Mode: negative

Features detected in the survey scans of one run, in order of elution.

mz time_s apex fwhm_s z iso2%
593.174 968 1.0e1 9 - -
691.531 968 7.7e0 10 - -
132.920 968 6.1e0 10 - -
134.869 969 6.5e0 13 - -
316.779 969 4.1e0 8 - -
192.888 969 3.6e0 13 - -
136.890 970 9.1e0 9 - -
683.471 972 8.1e0 6 - -
180.842 973 1.6e1 11 - -
164.896 973 1.6e1 17 - -
154.951 973 6.1e0 7 - -
261.820 973 6.1e0 6 - -
216.853 974 1.3e1 9 - -
144.926 974 9.1e0 20 - -
380.713 974 4.1e0 9 - -
244.821 975 1.1e1 20 - -
278.773 975 7.1e0 7 - -
517.125 976 6.1e0 8 - -
100.967 977 6.8e0 13 - -
353.203 977 6.1e0 10 - -
299.259 977 4.1e0 5 - -
714.189 978 2.0e1 11 - -
160.896 979 2.0e1 17 - -
236.824 979 1.2e1 7 - -
425.103 979 1.0e1 9 - -
593.156 979 1.0e1 10 - -
265.154 979 7.8e0 7 - -
144.889 981 2.0e1 12 - -
182.989 981 2.0e1 16 - -
299.780 981 1.2e1 20 - -
202.861 981 1.0e1 14 - -
481.423 981 6.1e0 7 - -
140.899 982 1.0e1 14 - -
234.821 983 2.4e1 20 - -
399.693 983 6.1e0 10 - -
485.286 984 2.4e1 31 - -
338.759 984 4.1e0 14 - -
180.843 985 1.1e1 16 - -
667.502 985 6.1e0 10 - -
190.890 985 5.1e0 11 - -
242.824 986 9.9e0 8 - -
169.872 987 1.2e1 8 - -
283.781 987 1.1e1 19 - -
1001.252 987 1.1e1 6 - -
300.778 988 7.1e0 6 - -
926.246 989 2.0e1 9 - -
146.898 989 1.1e1 8 - -
142.884 990 1.2e1 12 - -
148.901 990 6.1e0 4 - -
384.713 991 1.9e1 27 - -
102.934 991 1.1e1 10 - -
143.900 991 7.4e0 9 - -
384.706 992 2.1e1 12 - -
202.861 992 1.4e1 6 - -
325.187 993 1.8e1 17 - -
501.126 993 1.2e1 6 - -
100.972 993 5.1e0 7 - -
176.847 994 1.7e1 12 - -
691.514 994 6.1e0 13 - -
178.843 995 2.1e1 19 - -
159.897 995 1.7e1 14 - -
243.829 995 9.1e0 8 - -
134.895 996 2.1e1 23 - -
156.897 996 1.3e1 11 - -
789.191 997 9.1e0 5 - -
167.878 999 1.2e1 9 - -
283.787 999 1.2e1 10 - -
326.196 999 5.1e0 11 - -
285.791 999 3.0e0 9 - -
132.924 1001 9.1e0 10 - -
125.932 1001 9.1e0 22 - -
293.183 1002 1.4e1 14 - -
158.892 1002 1.0e1 10 - -
228.856 1002 5.1e0 8 - -
164.896 1004 1.3e1 17 - -
218.828 1004 1.1e1 8 - -
483.628 1004 1.0e1 5 - -
384.707 1007 1.9e1 11 - -
325.183 1007 1.5e1 12 - -
161.892 1007 1.0e1 18 - -
140.904 1007 5.1e0 8 - -
805.216 1008 7.1e0 4 - -
128.038 1008 5.1e0 5 - -
182.988 1009 2.3e1 16 - -
113.987 1009 5.4e0 9 - -
267.797 1009 4.1e0 7 - -
714.184 1010 1.3e1 7 1 -
156.900 1010 1.1e1 14 - -
667.530 1010 8.1e0 6 - -
425.102 1011 1.6e1 19 - -
278.987 1011 7.1e0 10 - -
219.988 1013 1.0e1 16 - -
399.699 1013 7.1e0 9 - -
160.894 1014 1.6e1 24 - -
637.146 1014 1.2e1 12 - -
156.895 1014 1.0e1 18 - -
805.639 1015 4.8e0 12 - -
133.921 1015 3.0e0 8 - -
162.896 1016 1.7e1 5 - -
202.857 1016 1.6e1 6 - -
242.823 1016 8.1e0 10 - -
144.887 1017 1.8e1 19 - -
222.843 1017 3.0e0 6 - -
169.876 1018 1.3e1 11 - -
180.841 1018 1.0e1 8 - -
135.900 1018 9.4e0 11 - -
244.816 1018 6.1e0 8 - -
136.895 1018 6.1e0 7 - -
485.289 1019 2.2e1 7 - -
201.860 1020 2.4e1 33 - -
325.186 1020 1.8e1 14 - -
169.990 1020 1.2e1 20 - -
134.892 1020 1.2e1 8 - -
158.897 1020 1.0e1 6 - -
353.207 1021 4.6e0 14 - -
180.988 1021 4.1e0 9 - -
398.235 1022 7.1e0 6 - -
397.226 1023 2.1e1 28 - -
637.139 1023 1.3e1 9 - -
102.936 1023 1.2e1 18 - -
113.988 1023 6.1e0 11 - -
178.847 1024 1.6e1 6 - -
486.289 1024 1.2e1 5 - -
714.189 1025 1.8e1 21 - -
142.884 1025 1.6e1 14 - -
198.867 1025 1.4e1 11 - -
132.926 1025 1.1e1 8 - -
501.144 1025 1.0e1 18 - -
805.209 1025 8.4e0 6 - -
144.927 1025 8.1e0 7 - -
156.900 1025 7.1e0 8 - -
171.875 1025 4.1e0 7 - -
142.887 1026 1.7e1 13 - -
384.706 1026 1.5e1 11 - -
265.152 1026 9.7e0 8 - -
181.000 1027 6.1e0 7 - -
216.853 1028 1.3e1 12 - -
114.936 1028 9.1e0 6 - -
115.002 1028 3.0e0 7 - -
926.243 1029 2.4e1 11 - -
485.281 1029 2.3e1 9 - -
132.923 1029 1.1e1 7 - -
593.165 1029 8.7e0 8 - -
325.188 1032 1.5e1 6 - -
283.782 1032 8.4e0 6 - -
135.901 1033 9.1e0 7 - -
927.225 1034 1.1e1 8 - -
1001.265 1035 1.2e1 8 - -
198.863 1036 1.5e1 14 - -
691.538 1036 1.3e1 6 - -
709.576 1036 1.1e1 10 - -
811.200 1036 5.1e0 10 - -
294.187 1037 1.5e1 15 - -
309.172 1037 7.1e0 11 - -
168.992 1037 7.1e0 8 - -
185.866 1037 7.1e0 6 - -
144.924 1038 9.1e0 11 - -
134.895 1040 1.2e1 23 - -
136.891 1040 1.1e1 13 - -
198.870 1040 8.1e0 6 - -
789.217 1040 7.1e0 9 - -
159.892 1041 1.3e1 7 - -
176.844 1042 1.5e1 8 - -
132.987 1042 6.1e0 8 - -
142.887 1043 1.7e1 8 - -
164.895 1043 9.6e0 5 - -
383.711 1044 2.1e1 7 - -
169.989 1044 1.5e1 8 - -
593.154 1044 9.1e0 10 - -
156.895 1044 6.1e0 9 - -
764.598 1044 3.0e0 7 - -
294.182 1045 1.2e1 6 - -
791.202 1045 6.1e0 9 - -
682.545 1045 6.1e0 10 - -
485.288 1046 2.3e1 9 - -
158.891 1047 9.1e0 7 - -
198.860 1047 7.1e0 10 - -
142.881 1048 9.4e0 13 - -
168.994 1048 7.1e0 7 - -
135.902 1049 1.1e1 5 - -
486.290 1050 1.5e1 10 - -
681.540 1050 1.1e1 6 - -
667.514 1051 1.6e1 8 - -
436.057 1051 5.1e0 7 - -
789.223 1053 1.1e1 8 - -
132.926 1054 1.3e1 7 - -
164.895 1054 6.1e0 11 - -
425.119 1055 1.4e1 8 - -
219.984 1055 1.4e1 15 - -
118.928 1055 1.2e1 26 - -
637.150 1056 2.1e1 11 - -
691.537 1056 1.3e1 11 - -
593.171 1056 5.2e0 7 - -
142.887 1061 1.7e1 14 - -
144.880 1061 1.5e1 8 - -
558.890 1061 1.3e1 4 - -
144.923 1062 2.4e1 9 - -
927.232 1062 8.1e0 7 - -
180.974 1063 2.3e1 6 - -
1180.774 1063 1.0e1 6 - -
1420.769 1064 5.1e0 4 - -
808.842 1065 1.9e1 5 - -
182.988 1065 1.7e1 5 - -
114.936 1065 1.7e1 10 - -
947.219 1066 1.1e1 11 - -
137.009 1072 1.3e1 4 - -
701.563 1074 2.2e1 16 - -
636.630 1075 2.0e1 5 - -
618.653 1076 1.8e1 9 - -
713.568 1077 2.3e1 10 - -
136.912 1077 2.0e1 10 - -
608.615 1078 2.0e1 6 - -
508.724 1078 1.9e1 11 - -
363.804 1078 1.9e1 7 - -
730.568 1079 2.5e1 14 - -
512.695 1079 2.1e1 7 - -
813.490 1079 1.5e1 6 - -
278.857 1080 2.1e1 11 - -
377.744 1082 2.4e1 8 - -
331.762 1083 1.7e1 8 - -
907.444 1083 1.5e1 6 - -
186.884 1083 1.2e1 9 - -
246.812 1084 2.3e1 17 - -
145.898 1084 2.3e1 20 - -
219.832 1084 2.1e1 12 - -
148.901 1085 2.4e1 19 - -
214.827 1085 2.0e1 14 - -
260.822 1085 1.9e1 18 - -
569.626 1086 1.9e1 11 - -
321.752 1087 1.6e1 10 - -
445.678 1088 1.6e1 6 - -
249.810 1089 2.2e1 12 - -
523.621 1089 2.2e1 9 - -
594.577 1089 2.1e1 6 - -
592.579 1090 1.5e1 7 - -
615.712 1090 1.5e1 9 - -
517.610 1091 1.9e1 10 - -
674.590 1091 1.5e1 13 - -
231.820 1091 1.2e1 18 - -
217.856 1092 2.5e1 11 - -
379.751 1092 1.4e1 11 - -
399.709 1092 1.2e1 6 - -
122.971 1092 9.7e0 6 - -
431.656 1093 1.8e1 8 - -
394.830 1093 1.5e1 10 - -
213.832 1093 9.5e0 21 - -
706.512 1093 7.7e0 7 - -
219.824 1094 1.3e1 8 - -
163.892 1094 9.2e0 4 - -
299.791 1095 2.4e1 4 - -
524.624 1095 1.4e1 7 - -
444.667 1095 1.4e1 10 - -
548.589 1095 1.0e1 7 - -
444.689 1096 1.6e1 9 - -
421.746 1096 1.4e1 8 - -
184.895 1096 1.2e1 7 - -
501.631 1096 9.1e0 6 - -
218.829 1097 2.1e1 6 - -
187.887 1097 1.3e1 11 - -
608.656 1097 1.2e1 5 - -
216.830 1098 2.0e1 7 - -
298.788 1098 1.8e1 20 - -
395.706 1098 1.5e1 5 - -
638.586 1098 1.0e1 10 - -
367.719 1099 1.4e1 7 - -
448.681 1100 2.1e1 17 - -
240.860 1100 9.1e0 6 - -
756.554 1101 7.1e0 9 - -
525.630 1102 1.5e1 10 - -
137.008 1102 1.4e1 32 - -
215.825 1103 1.7e1 6 - -
396.835 1103 1.4e1 9 - -
518.605 1103 1.0e1 8 - -
388.831 1103 1.0e1 8 - -
116.928 1103 6.8e0 9 - -
217.863 1104 1.6e1 8 - -
247.810 1104 1.2e1 11 - -
462.663 1105 1.0e1 10 - -
402.723 1106 1.7e1 7 - -
364.719 1106 1.4e1 5 - -
420.800 1106 7.1e0 7 - -
450.685 1107 1.9e1 10 - -
299.797 1107 1.9e1 9 - -
508.604 1107 8.1e0 22 - -
258.827 1107 6.9e0 10 - -
527.641 1108 1.2e1 13 - -
502.626 1108 1.2e1 7 - -
318.775 1108 8.1e0 8 - -
243.809 1108 7.1e0 10 - -
218.833 1109 1.7e1 13 - -
122.969 1109 1.3e1 17 - -
216.825 1110 1.7e1 17 - -
451.681 1110 1.5e1 7 - -
529.707 1110 6.1e0 8 - -
379.698 1110 5.1e0 10 - -
361.725 1111 2.2e1 10 - -
392.716 1111 1.1e1 7 - -
394.839 1112 1.9e1 15 - -
187.889 1112 1.0e1 6 - -
184.890 1112 1.0e1 7 - -
220.828 1112 1.0e1 9 - -
230.822 1112 6.4e0 7 - -
522.599 1113 1.1e1 7 - -
261.831 1114 1.1e1 10 - -
190.928 1114 8.1e0 10 - -
308.872 1115 5.9e0 9 - -
217.827 1116 1.6e1 16 - -
262.823 1116 7.1e0 9 - -
377.704 1117 1.3e1 7 - -
403.710 1117 1.1e1 11 - -
448.672 1117 1.1e1 10 - -
448.758 1117 8.9e0 15 - -
122.971 1118 1.8e1 6 - -
177.862 1118 7.8e0 12 - -
506.602 1119 8.1e0 9 - -
176.848 1119 7.1e0 7 - -
365.721 1120 1.0e1 7 - -
566.620 1120 8.1e0 9 - -
307.865 1120 7.9e0 7 - -
418.681 1120 5.1e0 8 - -
146.936 1121 1.4e1 10 - -
270.803 1121 5.1e0 6 - -
358.724 1122 1.5e1 8 - -
390.818 1122 1.5e1 6 - -
249.814 1122 1.3e1 12 - -
270.863 1122 6.8e0 7 - -
188.890 1122 6.1e0 11 - -
390.826 1123 1.4e1 16 - -
291.768 1123 7.1e0 13 - -
595.577 1123 6.1e0 9 - -
301.790 1124 2.3e1 11 - -
148.902 1125 1.4e1 14 - -
318.760 1125 1.0e1 10 - -
312.780 1125 5.1e0 7 - -
393.741 1125 5.1e0 7 - -
186.885 1125 5.1e0 9 - -
246.857 1126 8.1e0 11 - -
144.897 1127 2.2e1 15 - -
394.824 1127 1.5e1 5 - -
359.708 1127 1.3e1 9 - -
219.830 1127 1.1e1 11 - -
190.930 1127 6.1e0 9 - -
270.800 1127 3.3e0 11 - -
642.650 1128 5.1e0 8 - -
447.688 1130 1.1e1 7 - -
532.753 1130 8.9e0 8 - -
244.861 1131 1.3e1 10 - -
116.927 1131 8.1e0 11 - -
146.940 1133 1.3e1 7 - -
507.625 1133 6.8e0 8 - -
233.820 1134 6.1e0 7 - -
452.682 1135 1.0e1 8 - -
394.829 1135 1.0e1 6 - -
262.823 1135 7.1e0 11 - -
184.884 1135 6.1e0 9 - -
385.776 1135 3.0e0 8 - -
308.787 1136 2.4e1 6 - -
218.827 1136 1.2e1 8 - -
382.706 1136 6.7e0 9 - -
230.827 1137 6.1e0 7 - -
309.782 1138 1.0e1 7 - -
388.831 1138 9.1e0 10 - -
234.872 1138 6.1e0 11 - -
485.650 1138 5.1e0 7 - -
146.933 1139 1.0e1 12 - -
513.675 1140 4.1e0 4 - -
344.860 1141 6.1e0 11 - -
519.700 1141 4.1e0 5 - -
145.899 1142 1.2e1 7 - -
216.825 1142 1.0e1 9 - -
527.700 1142 8.1e0 9 - -
324.752 1142 6.1e0 8 - -
305.880 1142 5.4e0 7 - -
137.009 1143 1.7e1 28 - -
190.886 1143 1.2e1 14 - -
448.673 1143 8.1e0 8 - -
516.624 1143 3.6e0 9 - -
360.719 1144 1.5e1 5 - -
188.887 1144 7.9e0 9 - -
473.668 1144 3.7e0 6 - -
300.785 1145 2.0e1 9 - -
249.814 1145 1.2e1 12 - -
142.897 1145 1.1e1 12 - -
296.792 1145 9.8e0 9 - -
190.932 1145 6.1e0 9 - -
103.924 1145 5.1e0 4 - -
272.796 1145 4.1e0 4 - -
116.966 1145 3.0e0 10 - -
144.897 1146 2.3e1 12 - -
310.791 1146 1.5e1 8 - -
102.948 1146 1.4e1 7 - -
234.815 1146 4.1e0 11 - -
308.782 1147 2.2e1 5 - -
393.833 1147 1.3e1 9 - -
340.861 1148 6.1e0 10 - -
177.860 1148 5.1e0 4 - -
145.902 1150 1.6e1 9 - -
190.886 1150 1.2e1 14 - -
359.718 1150 1.0e1 12 - -
631.651 1150 5.1e0 7 - -
